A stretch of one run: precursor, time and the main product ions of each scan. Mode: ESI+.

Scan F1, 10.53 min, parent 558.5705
117.0937: 604
137.0599: 875
151.0714: 543
169.0453: 814
216.9308: 617
226.9526: 999
235.1305: 555
251.1262: 826
254.2851: 703
256.2744: 580
263.0478: 604
273.1103: 592
281.1781: 580
282.3107: 530
293.1609: 764
318.1392: 629
329.2357: 567
333.2892: 580
339.0952: 604
374.9146: 580
375.2538: 604
413.3288: 555
447.1075: 604
455.3092: 777
473.3882: 543
486.4396: 555
487.4058: 863
499.4503: 543
526.3057: 666
555.3521: 851
555.3947: 629
555.4732: 543
556.4796: 863
556.5613: 543

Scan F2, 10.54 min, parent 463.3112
117.0807: 249
127.0464: 208
135.0009: 375
158.9598: 253
161.0908: 213
193.0850: 274
204.0835: 208
213.1061: 238
219.1098: 208
221.0763: 243
243.9306: 213
252.1270: 228
254.1219: 274
270.3071: 233
271.3206: 213
309.1371: 213
314.2074: 274
317.1708: 233
319.2371: 259
345.2766: 269
346.2870: 238
349.1299: 223
349.1782: 238
373.3362: 223
377.1934: 299
389.2794: 345
401.2470: 238
401.2969: 365
443.2651: 238
444.2587: 218
444.3049: 213
460.3517: 218
461.2485: 446
461.2795: 700
461.3149: 999
461.3536: 330

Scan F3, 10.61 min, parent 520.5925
135.1280: 563
141.0897: 478
179.1040: 478
200.0348: 510
219.1331: 478
233.1567: 478
251.1165: 510
252.9776: 478
268.2898: 467
270.3154: 500
277.1806: 606
280.2641: 489
293.2321: 489
309.1648: 563
319.1122: 532
373.1935: 467
378.2434: 478
385.2039: 500
387.2065: 510
412.4911: 510
420.3622: 478
431.3984: 500
436.3608: 542
447.2669: 532
451.1774: 553
451.2609: 521
457.3409: 467
459.3697: 489
464.5152: 467
469.4268: 489
501.3847: 765
504.3483: 521
517.3901: 606
518.3677: 797
518.4295: 999
518.5572: 967

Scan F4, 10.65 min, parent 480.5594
95.0882: 432
106.0375: 227
173.0806: 221
177.1682: 237
181.0866: 237
191.1814: 259
226.2480: 232
228.2340: 615
230.2372: 254
233.0483: 221
249.1124: 270
254.2853: 999
255.2852: 221
256.2657: 313
258.2791: 448
267.1739: 243
277.1489: 302
282.3148: 243
309.1205: 324
319.1598: 227
331.1824: 227
333.0504: 243
349.2015: 265
379.2074: 232
395.2190: 243
411.2245: 286
413.1318: 232
417.2603: 324
421.3439: 227
426.8197: 345
437.4817: 356
448.4312: 232
463.2805: 254
464.5183: 550
465.5386: 529
477.3192: 313

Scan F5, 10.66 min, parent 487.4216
122.0955: 576
130.1274: 588
135.1123: 482
149.1308: 458
191.1457: 588
217.0442: 458
220.1044: 470
220.1487: 553
221.1539: 470
233.1151: 458
249.1784: 529
293.0629: 470
317.1363: 517
318.2111: 458
338.1805: 517
342.1781: 470
347.2183: 505
349.2834: 458
357.2399: 517
359.2101: 823
376.3004: 482
388.3211: 576
398.1405: 505
401.3341: 470
421.2132: 517
421.2458: 458
427.3626: 505
428.3630: 658
429.2998: 588
431.3354: 588
472.3440: 470
484.4063: 482
484.7700: 482
485.2812: 517
485.3092: 447
485.3860: 999

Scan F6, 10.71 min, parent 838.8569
143.0474: 149
152.8703: 156
153.0598: 207
192.8390: 160
226.9527: 966
227.9868: 149
246.0747: 160
252.9723: 145
292.0859: 171
293.1652: 145
293.1890: 142
294.9333: 498
301.1453: 196
305.2154: 305
306.3344: 207
307.1752: 153
345.0447: 164
346.1658: 287
351.1047: 218
362.9264: 665
363.9326: 178
375.2664: 153
377.1967: 153
430.7968: 178
430.9145: 999
431.3093: 164
433.2873: 145
467.2838: 145
494.5616: 785
495.5706: 269
498.8990: 174
499.2855: 149
558.4929: 247
655.4783: 160
834.7689: 145
836.4776: 222

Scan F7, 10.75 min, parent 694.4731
101.0616: 74
109.1027: 50
193.0820: 47
213.1043: 50
216.9206: 70
223.8136: 64
226.9508: 68
233.1879: 57
242.9312: 49
253.1367: 50
270.1717: 49
289.0932: 72
309.2789: 78
312.2882: 51
317.1785: 56
356.2096: 46
357.0139: 54
365.2267: 49
421.2781: 64
424.1794: 46
440.4753: 47
466.3845: 51
487.3716: 50
489.3728: 47
496.3275: 53
496.5448: 51
557.4797: 79
558.4846: 999
559.4879: 500
560.4901: 98
563.3882: 83
626.4754: 49
662.6719: 48
682.8925: 48
692.4623: 74
692.9203: 53

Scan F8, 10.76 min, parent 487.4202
158.9616: 959
189.0928: 346
189.2050: 346
192.1070: 395
222.1434: 346
223.1115: 371
236.1758: 379
261.1472: 330
275.1638: 451
281.0652: 427
285.0735: 346
286.1835: 411
287.0528: 354
299.9821: 354
313.1998: 387
339.3781: 371
346.1618: 403
375.2044: 371
388.3247: 483
401.3114: 338
417.3665: 338
422.2141: 322
426.1903: 411
427.3198: 354
429.3353: 556
430.2513: 346
431.3749: 338
433.2403: 338
441.2861: 330
459.3723: 588
472.3522: 467
485.3424: 395
485.3535: 685
485.3770: 604
485.3850: 999

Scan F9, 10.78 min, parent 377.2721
105.0683: 389
123.1136: 354
137.0580: 416
189.0218: 424
189.0601: 433
191.0631: 380
193.1237: 327
202.0477: 310
217.1028: 292
218.1834: 389
219.0427: 530
235.1342: 318
237.1068: 292
246.9590: 310
249.1187: 398
252.8551: 433
261.1456: 336
263.1970: 362
265.1138: 318
276.1719: 416
289.1713: 362
301.1797: 416
317.0937: 433
318.1756: 548
319.1657: 451
319.1799: 310
319.1922: 371
333.2283: 336
343.1802: 327
359.1006: 354
359.2666: 380
360.2519: 336
375.1449: 336
375.2081: 999
375.2334: 822
375.2799: 371

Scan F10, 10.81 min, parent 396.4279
97.1019: 50
109.0987: 50
111.1182: 62
123.0783: 47
123.9520: 51
154.1578: 51
158.1543: 56
161.1317: 49
163.9660: 61
166.9357: 48
172.1693: 999
173.1721: 87
179.1086: 59
179.9929: 48
192.0355: 50
195.0564: 51
197.0825: 49
199.9624: 49
207.1392: 43
215.1221: 43
216.1421: 50
235.1312: 62
251.1279: 106
261.2215: 45
284.3081: 54
294.2738: 47
299.1626: 53
309.1311: 49
310.3395: 45
316.1482: 61
329.1677: 55
329.1969: 45
332.1865: 47
336.2252: 48
353.2224: 59
394.3530: 43

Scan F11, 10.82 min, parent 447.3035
97.0663: 351
125.0614: 284
158.9639: 476
175.1132: 271
179.1074: 291
188.9810: 311
193.0823: 317
206.0878: 265
235.0903: 311
237.1528: 490
238.2667: 284
247.1186: 271
263.1293: 351
278.0638: 304
284.8151: 278
289.2221: 271
291.1988: 265
297.1762: 298
309.1626: 265
319.1953: 298
350.2586: 298
353.2299: 311
359.2368: 298
361.2686: 284
373.1891: 337
375.2705: 278
382.1919: 265
383.1496: 284
399.2272: 615
401.2263: 331
429.3084: 278
429.3376: 271
443.4759: 271
445.2585: 926
445.3127: 999
445.3494: 933

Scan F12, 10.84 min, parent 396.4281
95.0938: 40
97.1007: 64
119.0879: 39
121.0616: 39
135.1074: 45
137.1043: 46
144.1407: 80
148.1260: 54
158.1539: 211
159.1578: 70
165.0889: 39
170.0458: 49
172.1336: 48
172.1696: 999
172.1989: 45
173.1729: 123
174.1764: 60
181.0804: 44
184.1091: 42
185.1124: 48
190.9802: 53
197.0792: 50
200.1999: 55
203.0330: 42
214.1390: 41
227.2506: 51
241.0145: 43
249.1055: 39
256.2714: 41
259.1233: 55
265.1633: 40
280.2901: 46
295.3701: 42
377.2732: 60
394.2163: 64
394.3521: 48

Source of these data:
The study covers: Acropora, Porites
Mass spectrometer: maXis
Extract: 70% methanol
Material: coral or algae tissue disc
Transect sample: E
Method: maXis qTOF positive mode
Setting: Vostok island
Data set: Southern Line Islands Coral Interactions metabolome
